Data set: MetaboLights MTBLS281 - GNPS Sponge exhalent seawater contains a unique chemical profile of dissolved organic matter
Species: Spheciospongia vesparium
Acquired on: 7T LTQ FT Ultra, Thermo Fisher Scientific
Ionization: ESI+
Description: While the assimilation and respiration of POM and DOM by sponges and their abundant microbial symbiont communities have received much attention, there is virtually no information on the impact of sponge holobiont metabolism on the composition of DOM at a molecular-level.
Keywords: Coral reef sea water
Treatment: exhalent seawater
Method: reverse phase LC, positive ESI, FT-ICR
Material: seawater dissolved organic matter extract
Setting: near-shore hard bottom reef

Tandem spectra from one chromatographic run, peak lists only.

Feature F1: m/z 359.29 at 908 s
341.124,100%
214.158,24%
323.040,14%
342.138,13%
327.118,13%
313.027,13%
315.125,9%
299.175,7%
314.075,7%
331.019,6%
296.205,4%

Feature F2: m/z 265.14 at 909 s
247.025,100%
219.164,14%
205.121,13%
229.100,13%
201.071,9%
177.083,7%
209.107,6%
237.173,6%
248.113,5%
207.053,5%

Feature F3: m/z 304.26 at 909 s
219.177,100%
286.138,42%
287.049,16%
258.168,6%
268.177,6%
259.222,5%

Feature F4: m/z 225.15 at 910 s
207.101,100%
166.969,15%
164.988,13%
183.004,8%
168.972,6%
179.049,6%
189.112,6%
197.106,6%
149.041,5%
181.015,5%
122.945,5%

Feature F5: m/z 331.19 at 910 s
313.103,100%
285.089,15%
295.089,14%
271.091,8%
267.115,7%
204.179,6%
303.350,5%
203.112,5%
287.157,4%

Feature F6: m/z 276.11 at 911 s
258.040,100%
215.114,25%
234.146,18%
216.164,16%
230.193,12%
259.083,12%
232.131,9%
214.271,7%
261.063,7%
240.125,6%
244.184,6%
248.308,5%
164.131,5%
231.233,5%
220.012,5%
257.107,5%
246.084,4%

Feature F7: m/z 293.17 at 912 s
275.127,100%
219.172,17%
247.153,13%
220.206,11%
257.107,9%
265.041,6%
233.167,6%
249.127,6%
229.109,4%

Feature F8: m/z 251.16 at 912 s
233.129,100%
205.136,17%
215.102,12%
191.038,11%
193.100,9%
209.107,9%
233.943,9%
223.132,7%
177.102,6%
195.076,5%
173.061,4%
187.208,4%

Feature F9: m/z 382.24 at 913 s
249.088,100%
248.111,52%
364.216,13%
365.186,8%
247.077,7%

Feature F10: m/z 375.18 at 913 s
357.135,100%
356.231,43%
339.070,25%
329.279,23%
331.189,12%
315.161,11%
358.074,9%
310.970,8%
321.161,7%
248.010,6%
314.280,6%
347.228,6%
330.142,6%
247.225,5%
313.263,5%
317.161,4%
328.217,4%
293.025,4%
265.118,4%

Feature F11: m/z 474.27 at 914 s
456.207,100%
299.044,41%
235.131,40%
455.275,36%
457.045,36%
267.100,29%
438.163,16%
437.249,15%
205.999,14%
205.099,13%
429.003,13%
411.179,13%
439.239,10%
419.370,9%
431.016,8%
430.341,8%
428.045,7%
464.680,7%
442.366,6%
240.149,5%
347.173,5%
413.148,5%

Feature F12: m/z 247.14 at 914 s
229.083,100%
189.998,39%
190.939,36%
201.042,18%
173.017,15%
205.001,12%
187.028,11%
219.127,9%
203.148,6%
211.040,6%
192.095,5%
159.089,4%

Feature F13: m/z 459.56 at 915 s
441.202,100%
442.162,22%
423.156,20%
414.138,12%
413.218,11%
415.038,9%
443.006,6%
416.238,5%

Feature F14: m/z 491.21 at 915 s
473.081,100%
455.198,16%
345.182,16%
473.812,11%
445.034,8%
172.912,7%
385.142,4%

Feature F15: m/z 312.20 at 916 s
294.077,100%
267.024,35%
294.979,31%
266.295,12%
276.310,10%
252.123,8%
284.340,8%
249.048,7%
248.267,6%
270.021,6%
226.089,5%
253.176,5%
280.107,4%
269.250,4%

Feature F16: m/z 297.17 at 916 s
279.039,100%
251.043,20%
261.061,14%
191.086,7%
209.155,6%
280.111,5%
269.272,5%
233.129,5%
254.985,5%
253.018,5%
237.101,4%

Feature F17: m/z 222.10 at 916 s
204.068,100%
148.013,98%
130.063,28%
203.009,22%
88.019,18%
116.090,16%
179.950,15%
178.067,10%
205.039,9%
194.083,8%
176.115,8%
179.145,8%
165.981,8%
96.883,7%
144.162,7%
98.001,7%
124.977,6%
135.015,6%
147.083,6%
162.126,5%
163.075,5%
151.010,5%

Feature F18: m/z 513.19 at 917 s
341.143,100%
495.109,91%
367.055,73%
477.231,28%
494.199,18%
469.086,13%
467.061,11%
496.057,10%
469.892,9%
448.924,7%
384.956,5%
342.104,5%
468.052,5%
452.700,5%
485.330,5%
435.087,5%
349.133,4%
433.168,4%

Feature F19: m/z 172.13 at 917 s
129.956,100%
87.877,95%
128.111,10%
154.033,8%
115.955,7%
89.949,5%

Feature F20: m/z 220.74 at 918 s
203.056,100%
202.002,34%
175.136,21%
165.023,16%
193.066,16%
179.076,15%
134.997,13%
161.123,13%
204.091,12%
177.025,11%
192.119,10%
149.072,9%
177.982,8%
176.061,8%
150.973,6%
163.090,5%
120.984,5%
174.053,5%
205.059,5%
206.018,4%
185.131,4%
108.960,4%

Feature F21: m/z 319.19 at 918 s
301.016,100%
273.177,22%
283.147,17%
259.110,7%
255.139,6%
245.023,6%
275.230,6%
302.188,5%

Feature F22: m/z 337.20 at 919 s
319.052,100%
235.032,25%
291.105,11%
301.103,11%
305.073,10%
320.041,9%
277.079,5%
249.032,5%
173.192,4%
309.155,4%

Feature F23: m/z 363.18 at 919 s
345.095,100%
344.283,46%
327.080,14%
317.248,11%
230.140,11%
326.239,7%
299.189,6%
303.193,6%
318.256,4%
346.196,4%

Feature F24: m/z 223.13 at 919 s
205.025,100%
176.992,36%
162.987,26%
195.034,15%
165.050,15%
139.076,14%
149.023,14%
180.980,10%
167.138,8%
187.179,6%
125.019,5%
179.032,4%
206.078,4%

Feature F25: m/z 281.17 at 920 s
263.106,100%
235.086,17%
245.088,16%
253.040,15%
221.102,8%
237.041,6%
239.122,5%
217.173,4%

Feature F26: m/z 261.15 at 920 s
243.059,100%
215.130,26%
201.088,22%
219.053,19%
233.208,16%
147.052,11%
205.173,10%
187.174,10%
225.076,9%
217.035,7%
196.948,7%
173.089,6%
191.115,6%
156.052,5%
193.010,5%
244.086,5%
161.076,4%

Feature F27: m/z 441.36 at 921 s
423.046,100%
424.070,23%
405.111,12%
395.210,10%
397.216,7%
413.181,7%
379.189,7%
396.201,7%
381.112,7%

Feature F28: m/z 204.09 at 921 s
186.019,100%
126.048,24%
167.925,21%
204.087,18%
176.163,9%
162.158,6%

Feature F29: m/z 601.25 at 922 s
473.165,100%
583.180,41%
455.187,21%
474.154,21%
385.095,11%
584.207,8%
582.279,7%
367.191,7%
565.193,7%
557.094,4%
456.393,4%
555.145,4%

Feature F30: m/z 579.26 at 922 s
561.004,100%
451.183,15%
560.273,11%
433.148,9%
562.232,7%
533.144,5%
543.101,5%
535.236,5%
